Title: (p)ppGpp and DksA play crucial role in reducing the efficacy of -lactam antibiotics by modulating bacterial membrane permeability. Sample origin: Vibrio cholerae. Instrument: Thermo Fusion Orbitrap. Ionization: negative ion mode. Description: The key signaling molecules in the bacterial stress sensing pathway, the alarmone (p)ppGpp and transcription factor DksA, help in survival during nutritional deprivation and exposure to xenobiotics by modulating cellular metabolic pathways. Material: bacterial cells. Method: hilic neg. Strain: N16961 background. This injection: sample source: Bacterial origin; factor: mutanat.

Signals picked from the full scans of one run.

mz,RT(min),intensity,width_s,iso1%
136.862,0.05,1.8e4,11,-
123.902,0.08,5.0e4,11,-
167.837,0.08,2.0e4,9,-
125.900,0.08,2.0e4,11,-
169.833,0.08,2.0e4,10,-
305.082,0.14,1.7e4,7,-
161.842,0.14,8.2e3,43,-
232.975,0.17,4.2e4,48,8
213.056,0.17,1.8e4,9,-
174.970,0.20,5.2e3,30,-
160.844,0.23,1.4e4,32,-
408.947,0.23,5.4e3,44,-
532.696,0.23,5.2e3,16,-
184.886,0.26,9.4e3,39,-
534.693,0.26,5.1e3,44,-
222.850,0.29,9.1e3,39,-
243.006,0.29,7.0e3,46,-
187.861,0.29,6.1e3,37,-
136.040,0.29,5.0e3,51,-
158.847,0.32,1.6e4,34,-
215.010,0.32,4.7e3,27,-
514.636,0.35,5.7e3,44,-
207.139,0.35,5.5e3,25,-
159.102,0.35,4.8e3,30,-
169.876,0.41,7.0e3,25,-
440.703,0.44,7.4e3,27,-
692.407,0.44,4.9e3,28,-
291.028,0.44,4.7e3,28,-
212.921,0.49,5.8e3,20,-
308.940,0.49,5.6e3,25,-
166.836,0.52,5.6e3,39,-
488.552,0.52,5.3e3,18,-
448.620,0.52,5.2e3,28,-
746.345,0.52,5.1e3,23,-
426.727,0.55,5.8e3,19,-
352.794,0.55,4.9e3,14,-
122.926,0.55,4.7e3,23,-
394.860,0.58,4.8e3,41,-
590.566,0.64,5.1e3,28,-
85.999,0.64,5.0e3,34,-
